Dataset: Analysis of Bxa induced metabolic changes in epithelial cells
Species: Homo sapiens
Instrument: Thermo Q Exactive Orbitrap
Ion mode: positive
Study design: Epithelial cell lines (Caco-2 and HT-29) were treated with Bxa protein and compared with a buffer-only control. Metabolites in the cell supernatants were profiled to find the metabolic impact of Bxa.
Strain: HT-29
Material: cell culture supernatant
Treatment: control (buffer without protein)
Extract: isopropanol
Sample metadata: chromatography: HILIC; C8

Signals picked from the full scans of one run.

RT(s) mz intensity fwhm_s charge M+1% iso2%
289 732.547 2.1e4 20 - - -
289 97.028 7.1e4 11 - - -
290 127.039 7.6e4 16 1 7 -
290 356.942 3.3e4 7 - - -
290 109.028 2.2e4 12 - - -
290 517.331 1.3e5 2 1 28 4
290 145.050 1.2e5 7 - - -
290 85.028 9.3e4 12 1 5 -
290 500.304 8.3e4 2 1 36 -
290 464.283 8.1e4 2 1 28 5
290 162.076 5.2e4 14 - - -
290 163.060 4.9e4 12 - - -
290 482.294 4.3e4 3 1 38 -
290 126.022 3.5e4 2 - - -
290 168.033 2.5e4 3 - - -
290 354.945 3.1e4 7 - - -
290 482.267 2.6e4 2 1 34 -
291 196.170 1.6e5 5 - - -
291 141.959 7.3e4 2 - - -
291 446.028 2.9e4 11 1 26 36
291 283.104 3.6e4 7 - - -
292 410.051 9.9e4 10 - - -
292 290.123 4.6e4 27 - - -
292 283.975 2.8e4 9 - - -
292 309.136 2.3e4 11 - - -
292 172.956 1.7e5 2 - - -
292 306.991 9.6e4 11 1 11 34
292 203.931 6.3e4 9 - - -
292 342.968 6.2e4 7 - - -
292 205.928 4.5e4 7 - - -
292 229.988 3.9e4 11 - - -
292 344.965 3.4e4 9 - - -
292 312.803 2.9e4 12 - - -
292 221.941 2.5e4 9 - - -
292 310.806 2.5e4 12 - - -
292 746.563 1.9e4 24 1 57 -
292 151.061 6.9e4 7 - - -
292 280.996 4.4e4 9 - - -
293 354.080 5.3e4 3 1 24 -
293 325.113 2.4e4 8 - - -
293 150.020 3.3e4 6 - - -
293 155.974 2.4e4 7 - - -
293 158.027 1.8e5 11 - - -
293 275.993 5.3e4 11 - - -
293 204.087 3.8e4 10 - - -
294 144.066 1.7e5 7 1 6 -
294 234.990 3.1e4 7 - - -
294 110.020 2.1e4 4 - - -
294 90.507 2.0e4 10 - - -
295 203.081 1.1e5 4 - - -
295 271.093 4.9e4 8 - - -
295 145.050 1.1e5 5 - - -
295 533.326 6.8e4 2 1 30 -
295 77.999 2.1e4 9 - - -
296 154.990 4.2e4 11 - - -
296 309.118 2.0e4 1 - - -
296 203.081 1.1e5 4 - - -
296 98.512 5.6e4 10 - - -
296 233.956 3.3e4 8 - - -
297 113.964 1.2e5 18 - - -
297 131.930 7.2e4 17 - - -
297 149.940 3.1e4 16 - - -
298 243.134 8.5e4 8 1 11 -
298 351.101 5.4e4 5 1 15 -
298 669.205 2.2e4 6 1 40 -
298 309.137 2.6e4 12 - - -
299 182.985 1.1e5 4 - - -
299 174.953 6.2e4 19 - - -
299 217.082 3.6e4 11 1 14 -
299 790.589 2.1e4 13 1 52 -
300 776.573 3.1e4 7 1 54 -
300 627.535 2.0e4 3 1 55 -
300 214.083 1.9e4 8 - - -
300 118.065 8.8e4 12 - - -
300 320.134 4.8e4 7 1 14 -
300 309.116 2.9e4 24 - - -
301 391.285 3.0e4 60 - - -
301 368.164 4.4e4 12 1 20 -
301 102.128 8.1e4 22 - - -
301 212.074 4.1e4 54 - - -
301 663.454 2.4e4 36 - - -
302 133.927 2.1e4 16 - - -
302 309.137 3.0e4 7 - - -
303 184.060 2.0e4 28 - - -
303 118.065 8.9e4 42 - - -
303 265.103 2.7e4 10 - - -
303 643.226 2.5e4 12 1 45 -
303 352.064 2.0e4 4 - - -
305 268.104 1.2e5 6 1 11 -
305 381.112 7.6e4 9 - - -
305 449.149 5.0e4 3 1 24 -
305 204.056 4.7e4 26 - - -
305 195.123 3.2e4 36 - - -
305 223.081 2.4e4 13 - - -
305 471.131 2.2e4 2 - - -
305 466.176 1.7e5 2 1 19 -
305 500.152 4.0e4 10 1 24 -
306 152.057 1.0e5 6 - - -
306 548.504 3.6e4 26 - - -
306 512.416 3.1e4 49 - - -
